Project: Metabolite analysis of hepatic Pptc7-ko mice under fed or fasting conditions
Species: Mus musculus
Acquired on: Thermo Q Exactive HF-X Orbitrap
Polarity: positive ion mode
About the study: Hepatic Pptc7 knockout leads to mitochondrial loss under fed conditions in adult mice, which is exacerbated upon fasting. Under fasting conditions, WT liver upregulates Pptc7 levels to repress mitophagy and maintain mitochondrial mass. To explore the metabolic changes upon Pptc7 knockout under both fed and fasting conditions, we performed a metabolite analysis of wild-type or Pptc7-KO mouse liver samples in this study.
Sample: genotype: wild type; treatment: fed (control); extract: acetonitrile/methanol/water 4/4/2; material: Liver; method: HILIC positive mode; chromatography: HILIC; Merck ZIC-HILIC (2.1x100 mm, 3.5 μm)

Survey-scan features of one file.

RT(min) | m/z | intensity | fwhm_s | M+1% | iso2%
9.40 | 165.054 | 8.8e5 | 5 | - | -
9.40 | 234.077 | 7.3e5 | 9 | - | -
9.40 | 495.157 | 5.5e5 | 4 | - | -
9.40 | 134.499 | 3.0e5 | 7 | - | -
9.40 | 133.738 | 2.9e5 | 8 | - | -
9.41 | 517.088 | 4.8e5 | 5 | - | -
9.41 | 104.163 | 3.9e5 | 11 | - | -
9.41 | 226.045 | 2.6e5 | 3 | - | -
9.43 | 134.218 | 6.0e5 | 5 | - | -
9.43 | 230.100 | 5.2e5 | 8 | - | -
9.44 | 202.068 | 4.8e5 | 13 | - | -
9.44 | 138.058 | 4.6e5 | 15 | - | -
9.44 | 471.103 | 2.6e5 | 5 | - | -
9.44 | 187.108 | 2.5e5 | 5 | - | -
9.47 | 170.079 | 7.1e5 | 5 | - | -
9.47 | 179.118 | 5.7e5 | 10 | - | -
9.47 | 172.060 | 5.2e5 | 5 | - | -
9.47 | 171.076 | 3.0e5 | 6 | - | -
9.47 | 227.043 | 2.9e5 | 5 | - | -
9.47 | 364.016 | 2.6e5 | 15 | - | -
9.47 | 84.045 | 2.6e5 | 5 | - | -
9.48 | 130.050 | 1.3e6 | 5 | - | -
9.48 | 233.051 | 5.0e5 | 5 | - | -
9.48 | 144.065 | 3.0e5 | 29 | - | -
9.48 | 131.118 | 2.7e5 | 7 | - | -
9.49 | 162.076 | 7.9e5 | 34 | - | -
9.49 | 84.081 | 3.8e5 | 6 | - | -
9.49 | 437.193 | 3.5e5 | 33 | - | -
9.49 | 304.008 | 3.2e5 | 16 | - | -
9.49 | 420.970 | 3.0e5 | 12 | - | -
9.50 | 262.981 | 2.0e6 | 16 | 7 | -
9.50 | 225.207 | 9.9e5 | 41 | - | -
9.50 | 148.097 | 8.3e5 | 5 | - | -
9.50 | 260.149 | 8.3e5 | 6 | 17 | -
9.50 | 247.004 | 7.0e5 | 16 | 17 | -
9.50 | 344.984 | 6.7e5 | 16 | 12 | -
9.50 | 104.071 | 5.4e5 | 5 | - | -
9.50 | 379.994 | 3.0e5 | 13 | - | -
9.50 | 202.969 | 2.6e5 | 20 | - | -
9.50 | 338.967 | 2.6e5 | 14 | - | -
9.50 | 207.079 | 2.5e5 | 5 | - | -
9.50 | 220.222 | 2.5e5 | 22 | 32 | -
9.51 | 105.043 | 2.8e6 | 19 | - | -
9.51 | 186.995 | 2.2e6 | 24 | - | -
9.51 | 131.081 | 2.7e5 | 6 | - | -
9.52 | 319.136 | 6.1e5 | 6 | 13 | -
9.52 | 150.095 | 2.5e5 | 39 | - | -
9.54 | 74.097 | 1.7e6 | 37 | - | -
9.55 | 119.082 | 4.6e5 | 7 | - | -
9.55 | 201.196 | 3.9e5 | 29 | - | -
9.56 | 204.134 | 3.4e6 | 7 | 8 | 2
9.57 | 113.108 | 2.8e5 | 43 | - | -
9.57 | 139.123 | 2.8e5 | 67 | - | -
9.59 | 97.076 | 2.6e5 | 44 | - | -
9.62 | 160.037 | 3.3e6 | 5 | 7 | -
9.62 | 319.136 | 5.0e5 | 4 | - | -
9.63 | 144.102 | 5.4e5 | 11 | 8 | -
9.63 | 688.156 | 3.7e5 | 4 | 32 | -
9.64 | 146.019 | 2.2e6 | 27 | - | -
9.64 | 292.212 | 5.8e5 | 6 | 18 | -
9.64 | 199.091 | 2.7e5 | 7 | - | -
9.66 | 268.998 | 8.9e5 | 22 | 8 | -
9.66 | 90.092 | 6.0e5 | 5 | - | -
9.66 | 276.180 | 5.9e5 | 6 | 13 | -
9.66 | 432.087 | 5.1e5 | 5 | 14 | -
9.67 | 410.105 | 1.2e6 | 5 | 14 | 10
9.67 | 107.967 | 7.0e5 | 28 | - | -
9.67 | 100.087 | 6.4e5 | 38 | - | -
9.67 | 128.954 | 3.9e5 | 17 | - | -
9.67 | 677.415 | 2.6e5 | 6 | 48 | -
9.68 | 114.066 | 4.4e5 | 3 | - | -
9.70 | 304.103 | 4.5e5 | 5 | - | -
9.70 | 116.107 | 4.0e5 | 17 | - | -
9.71 | 174.124 | 2.3e6 | 7 | 7 | -
9.71 | 455.126 | 7.8e5 | 5 | 15 | -
9.71 | 95.061 | 4.5e5 | 18 | - | -
9.72 | 497.134 | 1.8e6 | 5 | 24 | -
9.72 | 519.116 | 7.9e5 | 5 | 23 | -
9.72 | 164.128 | 7.1e5 | 9 | 9 | -
9.73 | 148.034 | 3.7e5 | 5 | - | -
9.73 | 541.098 | 2.5e5 | 5 | - | -
9.73 | 378.133 | 2.5e5 | 5 | - | -
9.74 | 138.056 | 8.0e5 | 10 | - | -
9.75 | 138.058 | 5.6e5 | 9 | - | -
9.76 | 160.034 | 1.7e6 | 5 | 6 | -
9.76 | 685.435 | 9.7e5 | 33 | - | -
9.76 | 147.076 | 6.5e5 | 5 | - | -
9.76 | 230.248 | 4.7e5 | 33 | - | -
9.76 | 277.047 | 3.2e5 | 5 | - | -
9.76 | 214.039 | 2.9e5 | 5 | - | -
9.76 | 330.804 | 2.6e5 | 12 | 44 | -
9.77 | 157.097 | 8.6e5 | 5 | 10 | -
9.77 | 778.517 | 6.6e5 | 5 | 49 | -
9.77 | 255.065 | 5.8e5 | 5 | 8 | -
9.78 | 205.025 | 1.5e6 | 4 | - | -
9.78 | 228.086 | 5.7e5 | 6 | 11 | -
9.78 | 134.081 | 3.7e5 | 5 | - | -
9.78 | 227.007 | 3.3e5 | 4 | - | -
9.78 | 305.121 | 2.5e5 | 5 | - | -
9.80 | 721.507 | 1.0e6 | 32 | - | -
9.80 | 297.144 | 7.9e5 | 8 | 14 | -
9.80 | 473.265 | 3.5e5 | 33 | 28 | -
9.81 | 186.074 | 4.1e5 | 8 | - | -
9.82 | 136.062 | 8.1e5 | 65 | - | -
9.82 | 143.118 | 5.4e5 | 12 | 8 | -
9.83 | 130.123 | 3.7e5 | 38 | - | -
9.84 | 143.082 | 6.7e5 | 4 | - | -
9.84 | 157.061 | 6.5e5 | 8 | - | -
9.84 | 722.510 | 5.3e5 | 33 | - | -
9.84 | 221.003 | 5.3e5 | 6 | - | -
9.84 | 155.043 | 3.0e5 | 5 | - | -
9.85 | 245.161 | 2.0e6 | 6 | 11 | 7
9.85 | 105.043 | 1.9e6 | 13 | - | -
9.85 | 81.045 | 5.1e5 | 10 | - | -
9.85 | 116.107 | 4.7e5 | 21 | - | -
9.85 | 111.056 | 3.0e5 | 17 | - | -
9.86 | 120.081 | 2.5e5 | 28 | - | -
9.87 | 708.512 | 2.7e5 | 30 | 54 | -
9.88 | 90.092 | 5.3e5 | 16 | - | -
9.88 | 69.045 | 3.0e5 | 35 | - | -
9.89 | 144.982 | 2.9e6 | 10 | 4 | 44
9.89 | 124.087 | 8.1e5 | 29 | - | -
9.89 | 176.164 | 7.8e5 | 20 | - | -
9.89 | 105.037 | 7.7e5 | 9 | - | -
9.89 | 190.026 | 7.6e5 | 4 | - | -
9.89 | 274.274 | 7.5e5 | 40 | 20 | -
9.89 | 235.913 | 3.9e5 | 8 | - | -
9.89 | 233.915 | 3.9e5 | 10 | - | -
9.89 | 101.072 | 3.5e5 | 12 | - | -
9.89 | 129.102 | 3.4e5 | 38 | - | -
9.89 | 288.253 | 2.7e5 | 38 | 22 | -
9.90 | 261.144 | 1.0e6 | 5 | - | -
9.90 | 291.105 | 4.4e5 | 5 | - | -
9.90 | 288.289 | 4.3e5 | 38 | - | -
9.90 | 153.033 | 3.9e5 | 4 | - | -
9.90 | 364.854 | 3.2e5 | 13 | - | -
9.90 | 976.304 | 3.0e5 | 3 | 24 | -
9.90 | 988.306 | 2.9e5 | 3 | 46 | 31
9.90 | 306.227 | 2.7e5 | 4 | - | -
9.93 | 974.288 | 3.6e5 | 3 | 55 | -
9.93 | 209.035 | 2.8e5 | 11 | - | -
9.94 | 124.087 | 7.4e5 | 12 | - | -
9.97 | 359.104 | 1.6e6 | 4 | 13 | -
9.97 | 269.040 | 1.2e6 | 5 | - | -
9.97 | 157.097 | 8.0e5 | 5 | - | -
9.97 | 291.022 | 4.8e5 | 4 | - | -
9.97 | 381.085 | 3.5e5 | 4 | - | -
9.97 | 173.021 | 2.6e5 | 5 | - | -
9.98 | 241.029 | 5.0e5 | 7 | - | -
9.98 | 830.128 | 4.1e5 | 4 | 36 | -
9.98 | 132.077 | 3.8e5 | 4 | - | -
9.98 | 520.291 | 3.1e5 | 9 | 42 | -
9.99 | 808.146 | 1.4e6 | 4 | 30 | 6
9.99 | 588.110 | 7.8e5 | 5 | 21 | -
9.99 | 189.123 | 5.1e5 | 5 | - | -
10.00 | 146.081 | 1.9e6 | 5 | 8 | -
10.00 | 106.355 | 4.6e5 | 6 | - | -
10.00 | 105.820 | 4.5e5 | 8 | - | -
10.01 | 768.533 | 2.8e6 | 11 | 51 | 14
10.01 | 106.017 | 3.8e5 | 8 | - | -
10.01 | 106.067 | 3.2e5 | 10 | - | -
10.02 | 107.084 | 1.2e6 | 9 | - | -
10.02 | 390.076 | 1.1e6 | 4 | 14 | 11
10.02 | 665.460 | 3.9e5 | 40 | - | -
10.04 | 305.047 | 2.5e5 | 4 | - | -
10.05 | 169.986 | 1.3e6 | 4 | - | -
10.05 | 273.108 | 3.9e5 | 5 | - | -
10.05 | 420.015 | 2.8e5 | 5 | - | -
10.06 | 143.082 | 1.9e6 | 7 | 9 | -
10.06 | 148.097 | 1.0e6 | 10 | - | -
10.06 | 246.022 | 8.7e5 | 10 | - | -
10.06 | 190.119 | 5.9e5 | 3 | - | -
10.06 | 206.102 | 2.9e5 | 4 | - | -
10.06 | 307.096 | 2.5e5 | 3 | - | -
10.07 | 161.092 | 2.9e6 | 4 | - | -
10.07 | 144.066 | 5.3e5 | 4 | - | -
10.08 | 134.081 | 1.2e6 | 4 | - | -
10.08 | 330.010 | 4.4e5 | 7 | - | -
10.09 | 523.048 | 3.3e6 | 7 | 14 | 21
10.09 | 398.033 | 2.6e6 | 7 | 11 | 13
10.09 | 773.077 | 2.6e6 | 6 | 21 | -
10.09 | 302.087 | 2.1e6 | 4 | - | -
10.09 | 126.114 | 1.8e6 | 3 | - | -
10.09 | 212.095 | 1.5e6 | 48 | - | -
10.09 | 125.930 | 1.4e6 | 6 | - | -
10.09 | 189.031 | 7.9e5 | 7 | - | -
10.09 | 270.010 | 3.8e5 | 6 | - | -
10.09 | 150.000 | 3.8e5 | 10 | - | -
10.09 | 637.071 | 2.4e5 | 5 | - | -
10.10 | 117.066 | 9.2e5 | 10 | - | -
10.10 | 648.063 | 6.0e5 | 7 | 29 | -
10.10 | 125.932 | 4.4e5 | 3 | - | -
10.10 | 354.079 | 3.0e5 | 4 | - | -
10.10 | 80.964 | 2.7e5 | 5 | - | -
10.11 | 880.104 | 2.4e5 | 4 | - | -
10.12 | 163.978 | 4.5e5 | 7 | - | -
10.12 | 168.048 | 3.1e5 | 5 | - | -
10.13 | 127.019 | 2.0e6 | 6 | - | -
10.13 | 518.092 | 9.4e5 | 5 | - | -
10.13 | 126.369 | 6.3e5 | 5 | - | -
10.13 | 125.677 | 5.9e5 | 5 | - | -
10.13 | 149.038 | 4.3e5 | 6 | - | -
10.13 | 813.603 | 3.5e5 | 4 | 71 | -
10.14 | 775.073 | 9.2e5 | 6 | - | -
10.14 | 273.018 | 5.2e5 | 5 | - | -
10.14 | 191.102 | 3.7e5 | 6 | - | -
10.14 | 168.045 | 3.2e5 | 5 | - | -
10.14 | 395.025 | 2.8e5 | 5 | - | -
10.14 | 688.587 | 2.8e5 | 4 | - | -
10.15 | 350.101 | 2.7e6 | 4 | 16 | -
10.15 | 275.069 | 2.8e5 | 3 | - | -
10.17 | 663.118 | 6.9e5 | 3 | - | -
10.17 | 205.618 | 2.5e5 | 3 | - | -
10.17 | 145.050 | 2.2e6 | 7 | - | -
10.17 | 226.105 | 2.0e6 | 4 | - | -
10.17 | 144.102 | 1.6e6 | 9 | - | -
10.17 | 126.055 | 8.2e5 | 9 | - | -
10.17 | 413.089 | 6.7e5 | 4 | - | -
10.17 | 146.092 | 3.9e5 | 4 | - | -
10.17 | 538.103 | 3.6e5 | 3 | - | -
10.19 | 372.083 | 3.1e6 | 3 | - | -
10.19 | 270.064 | 3.0e6 | 5 | 10 | -
10.19 | 204.839 | 1.4e6 | 4 | - | -
10.19 | 168.033 | 1.4e6 | 6 | - | -
10.19 | 203.411 | 1.4e6 | 4 | - | -
10.19 | 295.129 | 5.6e5 | 4 | - | -
10.19 | 560.086 | 4.8e5 | 4 | - | -
10.19 | 252.054 | 4.7e5 | 4 | - | -
10.19 | 388.057 | 3.9e5 | 4 | - | -
10.19 | 180.087 | 3.5e5 | 6 | - | -
10.19 | 100.112 | 2.9e5 | 4 | - | -
10.19 | 174.160 | 2.5e5 | 35 | - | -
10.20 | 310.057 | 3.3e6 | 5 | - | -
10.20 | 575.142 | 1.5e6 | 4 | 24 | 14
10.20 | 596.077 | 1.5e6 | 4 | - | -
10.20 | 367.150 | 1.0e6 | 4 | - | -
10.20 | 861.161 | 6.8e5 | 4 | - | -
10.20 | 366.133 | 5.5e5 | 3 | - | -
10.20 | 282.100 | 5.2e5 | 5 | - | -
10.20 | 202.644 | 3.5e5 | 4 | - | -
10.20 | 378.133 | 3.2e5 | 4 | - | -
10.20 | 435.071 | 3.0e5 | 3 | - | -
10.20 | 782.568 | 2.6e5 | 6 | - | -
10.21 | 161.092 | 1.3e6 | 4 | - | -
10.21 | 344.206 | 1.2e6 | 4 | 21 | -
10.22 | 148.097 | 1.5e6 | 4 | - | -
10.22 | 127.050 | 1.5e6 | 4 | 7 | -
10.22 | 164.092 | 1.5e6 | 3 | - | -
10.22 | 346.222 | 9.1e5 | 4 | 19 | -
10.22 | 245.149 | 7.0e5 | 3 | - | -
10.22 | 160.108 | 6.2e5 | 4 | - | -
10.22 | 162.076 | 5.7e5 | 13 | - | -
10.22 | 596.217 | 5.6e5 | 3 | - | -
10.22 | 597.124 | 4.0e5 | 4 | - | -
10.22 | 247.093 | 3.5e5 | 2 | - | -
10.23 | 157.061 | 1.6e6 | 4 | - | -
10.23 | 224.113 | 1.3e6 | 14 | 11 | -
10.23 | 102.092 | 1.1e6 | 12 | - | -
10.23 | 124.087 | 7.7e5 | 6 | - | -
10.23 | 768.532 | 6.6e5 | 12 | 52 | -
10.23 | 133.097 | 4.4e5 | 5 | - | -
10.23 | 332.038 | 3.9e5 | 4 | - | -
10.25 | 86.097 | 8.8e5 | 32 | 8 | -
10.25 | 69.045 | 2.9e5 | 13 | - | -
10.25 | 922.220 | 2.6e5 | 3 | - | -
10.26 | 105.043 | 1.3e6 | 27 | - | -
10.26 | 165.051 | 1.3e6 | 30 | - | -
10.26 | 74.097 | 1.1e6 | 13 | 6 | -
10.26 | 144.982 | 9.8e5 | 8 | - | -
10.26 | 274.274 | 8.7e5 | 32 | - | -
10.26 | 169.986 | 8.5e5 | 11 | - | -
10.26 | 222.055 | 8.4e5 | 28 | 11 | -
10.26 | 150.112 | 5.7e5 | 29 | - | -
10.26 | 222.005 | 5.6e5 | 10 | - | -
10.26 | 146.019 | 5.1e5 | 11 | - | -
10.26 | 118.123 | 4.7e5 | 31 | - | -
10.26 | 288.289 | 4.2e5 | 19 | - | -
10.26 | 186.995 | 3.5e5 | 9 | - | -
10.26 | 542.069 | 2.7e5 | 5 | - | -
10.27 | 104.993 | 1.3e6 | 13 | - | -
10.27 | 74.061 | 7.6e5 | 9 | - | -
10.27 | 116.107 | 5.3e5 | 30 | - | -
10.27 | 130.159 | 4.7e5 | 33 | - | -
10.27 | 146.980 | 4.2e5 | 8 | - | -
10.27 | 130.123 | 3.3e5 | 31 | - | -
10.27 | 852.180 | 2.6e5 | 3 | - | -
10.27 | 135.121 | 2.5e5 | 32 | - | -
10.27 | 258.120 | 2.5e5 | 8 | - | -
10.28 | 196.097 | 1.1e6 | 5 | 11 | -
10.28 | 157.170 | 2.9e5 | 26 | - | -
10.28 | 113.108 | 2.4e5 | 32 | - | -
10.29 | 178.107 | 1.0e6 | 7 | 9 | 9
10.29 | 147.113 | 7.2e5 | 13 | - | -
10.29 | 372.083 | 5.0e5 | 4 | 14 | -
10.29 | 114.092 | 2.6e5 | 9 | - | -
10.30 | 350.101 | 2.6e6 | 4 | 12 | 4
10.30 | 247.129 | 1.4e6 | 4 | - | -
10.30 | 86.061 | 1.0e6 | 10 | - | -
10.30 | 147.076 | 9.7e5 | 5 | - | -
10.30 | 245.150 | 6.4e5 | 4 | - | -
10.30 | 708.512 | 2.6e5 | 9 | - | -
10.30 | 106.157 | 2.5e5 | 4 | - | -
10.31 | 70.066 | 9.1e5 | 11 | - | -
10.31 | 378.151 | 7.4e5 | 5 | - | -
10.31 | 360.201 | 6.3e5 | 4 | 18 | -
10.31 | 278.196 | 3.5e5 | 10 | - | -
10.31 | 111.056 | 2.5e5 | 13 | - | -
10.32 | 688.114 | 1.1e6 | 4 | 24 | -
10.32 | 197.090 | 1.1e6 | 5 | 8 | -
10.32 | 97.077 | 3.3e5 | 11 | - | -
10.33 | 102.055 | 3.2e6 | 5 | 5 | -
10.33 | 74.061 | 2.1e6 | 6 | 4 | -
10.34 | 134.118 | 2.9e6 | 22 | - | -
10.34 | 400.132 | 5.1e5 | 4 | 15 | -
10.34 | 161.092 | 4.5e5 | 5 | - | -
10.34 | 664.116 | 4.0e5 | 4 | 30 | -
10.36 | 838.164 | 1.0e6 | 3 | 27 | 11
10.36 | 186.074 | 5.6e5 | 7 | - | -
10.36 | 245.074 | 4.2e5 | 3 | - | -
10.36 | 359.203 | 2.8e5 | 4 | - | -
10.36 | 211.012 | 2.7e5 | 14 | - | -
10.36 | 224.128 | 2.5e5 | 8 | - | -
10.37 | 140.068 | 9.6e5 | 29 | 7 | -
10.37 | 257.124 | 5.8e5 | 6 | 14 | -
10.37 | 780.551 | 3.2e5 | 3 | 51 | -
10.37 | 131.118 | 3.1e5 | 7 | - | -
10.38 | 164.092 | 1.1e6 | 6 | - | -
10.38 | 766.517 | 3.2e5 | 4 | 39 | -
10.39 | 752.501 | 1.3e6 | 4 | 54 | 11
10.39 | 120.048 | 7.1e5 | 7 | - | -
10.39 | 685.436 | 4.9e5 | 12 | 53 | -
10.39 | 365.105 | 3.5e5 | 6 | - | -
10.40 | 131.082 | 3.1e6 | 4 | - | -
10.40 | 134.019 | 1.1e6 | 5 | - | -
10.40 | 192.123 | 8.7e5 | 7 | 9 | -
10.40 | 91.052 | 5.3e5 | 4 | - | -
10.40 | 189.123 | 5.1e5 | 4 | - | -
10.40 | 170.092 | 5.0e5 | 5 | - | -
10.40 | 312.105 | 3.8e5 | 4 | 13 | -
10.40 | 246.079 | 3.5e5 | 5 | - | -
10.40 | 189.160 | 3.1e5 | 9 | - | -
10.40 | 298.187 | 2.6e5 | 7 | - | -
10.41 | 190.119 | 2.7e6 | 4 | 8 | -
10.41 | 367.143 | 1.5e6 | 5 | 20 | -
10.41 | 276.126 | 1.5e6 | 4 | 11 | -
10.41 | 123.055 | 1.4e6 | 11 | - | -
10.41 | 255.097 | 9.8e5 | 8 | 13 | -
10.41 | 473.265 | 5.0e5 | 17 | 35 | -
10.41 | 217.118 | 4.2e5 | 5 | - | -
10.41 | 342.191 | 3.1e5 | 7 | 23 | -
10.42 | 721.507 | 1.5e6 | 21 | 52 | 15
10.43 | 663.454 | 2.5e6 | 31 | 48 | 12
10.43 | 349.117 | 1.4e6 | 6 | 13 | -
10.43 | 290.087 | 7.8e5 | 6 | 17 | -
10.43 | 230.248 | 5.6e5 | 29 | - | -
10.43 | 348.070 | 3.7e5 | 4 | - | -
10.43 | 332.038 | 2.6e5 | 8 | - | -
10.44 | 310.057 | 1.2e6 | 7 | 11 | -
10.44 | 348.090 | 5.9e5 | 5 | - | -
10.46 | 322.107 | 2.9e6 | 5 | 12 | -
10.46 | 326.108 | 1.5e6 | 5 | 11 | -
10.46 | 104.993 | 1.1e6 | 4 | - | -
10.46 | 132.449 | 9.5e5 | 4 | - | -
10.46 | 131.706 | 9.4e5 | 4 | - | -
10.46 | 163.090 | 7.3e5 | 7 | - | -
10.46 | 308.098 | 4.2e5 | 5 | - | -
10.47 | 136.048 | 2.1e6 | 4 | - | -
10.47 | 794.523 | 8.7e5 | 6 | 51 | 18
10.47 | 170.032 | 6.2e5 | 4 | - | -
10.47 | 210.054 | 5.5e5 | 6 | - | -
10.47 | 344.088 | 5.2e5 | 5 | - | -
10.47 | 330.191 | 3.8e5 | 8 | - | -
10.47 | 176.041 | 3.2e5 | 5 | - | -
10.47 | 546.281 | 2.7e5 | 6 | 41 | -
10.47 | 131.306 | 2.6e5 | 5 | - | -
10.47 | 87.079 | 2.4e5 | 6 | - | -
10.50 | 104.993 | 1.2e6 | 9 | - | -
10.50 | 126.103 | 5.7e5 | 21 | - | -
10.51 | 222.005 | 3.6e5 | 12 | - | -
10.54 | 161.128 | 1.3e6 | 30 | 8 | -
10.54 | 217.118 | 8.5e5 | 4 | - | -
10.54 | 104.071 | 7.4e5 | 9 | - | -
10.54 | 176.128 | 6.6e5 | 6 | - | -
10.54 | 406.071 | 6.5e5 | 4 | 15 | -
10.54 | 111.092 | 3.8e5 | 34 | - | -
10.55 | 120.066 | 2.5e6 | 4 | - | -
10.55 | 100.087 | 1.5e6 | 22 | - | -
10.55 | 148.097 | 1.2e6 | 4 | - | -
10.55 | 120.048 | 4.6e5 | 7 | - | -
10.55 | 162.998 | 2.7e5 | 6 | - | -
10.55 | 288.203 | 2.7e5 | 4 | - | -
10.56 | 162.112 | 1.8e6 | 6 | 7 | -
10.56 | 212.053 | 6.3e5 | 4 | - | -
10.56 | 191.103 | 3.2e5 | 5 | - | -
10.57 | 174.112 | 7.1e5 | 6 | - | -
10.57 | 361.165 | 5.8e5 | 5 | - | -
10.58 | 184.090 | 2.7e6 | 5 | 9 | -
10.58 | 283.083 | 1.6e6 | 4 | 8 | -
10.58 | 228.098 | 1.5e6 | 5 | 13 | -
10.58 | 199.101 | 1.3e6 | 5 | - | -
